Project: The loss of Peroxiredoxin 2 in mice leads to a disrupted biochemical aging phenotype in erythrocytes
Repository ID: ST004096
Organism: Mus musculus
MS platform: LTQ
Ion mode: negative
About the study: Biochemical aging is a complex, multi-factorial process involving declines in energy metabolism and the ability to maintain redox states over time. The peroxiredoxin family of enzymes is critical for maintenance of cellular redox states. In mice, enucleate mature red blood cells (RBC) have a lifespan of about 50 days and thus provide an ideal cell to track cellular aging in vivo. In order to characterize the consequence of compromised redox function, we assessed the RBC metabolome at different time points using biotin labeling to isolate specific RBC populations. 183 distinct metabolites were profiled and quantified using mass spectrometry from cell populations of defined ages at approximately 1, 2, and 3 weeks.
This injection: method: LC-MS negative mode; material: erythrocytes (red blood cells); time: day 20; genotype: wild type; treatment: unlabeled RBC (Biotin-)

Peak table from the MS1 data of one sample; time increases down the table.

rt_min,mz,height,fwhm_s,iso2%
4.85,867.5,1.4e3,2,-
4.85,565.6,1.4e3,5,-
4.85,604.4,1.4e3,3,-
4.85,309.1,3.5e3,3,-
4.85,240.2,2.9e3,4,-
4.85,506.9,2.5e3,3,-
4.85,433.6,2.5e3,5,-
4.85,465.8,2.4e3,4,-
4.85,482.8,2.2e3,1,-
4.85,438.8,2.0e3,7,-
4.85,624.1,1.9e3,3,-
4.85,454.9,1.7e3,4,-
4.85,451.5,1.7e3,5,-
4.85,547.9,1.6e3,4,-
4.85,448.5,1.5e3,5,-
4.85,531.6,1.4e3,3,-
4.86,345.5,1.1e4,2,-
4.86,238.1,9.9e3,2,-
4.86,344.5,8.1e3,2,-
4.86,342.4,5.6e3,3,-
4.86,341.4,4.1e3,3,-
4.86,572.2,2.1e3,3,-
4.86,336.3,2.0e3,2,-
4.86,492.7,1.8e3,4,-
4.86,582.1,1.7e3,5,-
4.86,459.0,1.7e3,4,-
4.86,568.5,1.7e3,2,-
4.86,860.6,1.5e3,5,-
4.86,403.1,1.5e3,5,-
4.86,669.2,1.4e3,2,-
4.87,350.4,2.0e3,3,-
4.87,452.8,1.8e3,5,-
4.87,351.3,1.5e3,4,-
4.87,562.7,1.4e3,4,-
4.87,739.3,1.4e3,5,-
4.88,350.8,2.5e3,22,-
4.88,542.7,1.7e3,2,-
4.88,623.0,1.5e3,4,-
4.88,483.7,1.5e3,6,-
4.88,323.2,1.5e3,7,-
4.88,619.0,1.4e3,7,-
4.88,546.8,1.4e3,5,-
4.88,495.9,1.3e3,7,-
4.88,418.2,4.9e3,5,-
4.88,263.2,2.3e3,4,-
4.88,516.4,2.3e3,6,-
4.88,524.0,2.2e3,9,-
4.88,876.6,2.0e3,2,-
4.88,517.5,1.7e3,3,-
4.88,628.0,1.4e3,6,-
4.88,820.3,1.4e3,4,-
4.88,563.5,1.4e3,13,-
4.89,501.6,2.3e3,8,-
4.89,522.8,2.0e3,3,-
4.89,368.6,1.8e3,2,-
4.89,584.6,1.8e3,3,-
4.89,524.9,1.6e3,5,-
4.89,540.3,1.6e3,10,-
4.89,379.3,1.4e3,5,-
4.90,357.0,4.9e3,4,-
4.90,258.7,3.5e3,2,-
4.90,371.2,3.0e3,5,-
4.90,436.8,2.3e3,2,-
4.90,378.5,2.0e3,4,-
4.90,628.7,1.7e3,2,-
4.90,518.4,1.6e3,4,-
4.90,358.3,1.6e3,6,-
4.90,464.6,1.5e3,3,-
4.90,432.1,1.5e3,5,-
4.91,327.3,3.7e3,6,-
4.91,339.4,2.9e3,9,-
4.91,396.1,2.7e3,3,-
4.91,366.2,2.3e3,4,-
4.91,591.8,1.5e3,3,-
4.91,490.8,1.4e3,4,-
4.91,498.6,1.4e3,3,-
4.91,270.4,6.0e3,2,-
4.91,126.2,4.3e3,4,-
4.91,326.3,4.0e3,10,-
4.91,449.6,3.5e3,2,-
4.91,484.7,2.9e3,10,-
4.91,202.2,2.4e3,4,-
4.91,409.4,2.3e3,5,-
4.91,674.7,2.3e3,4,-
4.91,520.3,2.1e3,6,-
4.91,562.2,2.0e3,2,-
4.91,308.5,1.9e3,3,-
4.91,795.4,1.9e3,3,-
4.91,620.8,1.9e3,2,-
4.91,292.1,1.3e3,2,-
4.92,330.5,8.5e3,4,-
4.92,203.0,6.1e3,3,-
4.92,640.2,5.1e3,2,-
4.92,328.9,4.8e3,5,-
4.92,442.5,4.7e3,2,-
4.92,247.1,4.5e3,2,-
4.92,473.9,4.0e3,4,-
4.92,272.7,3.8e3,4,-
4.92,460.9,3.6e3,1,-
4.92,346.9,3.5e3,4,-
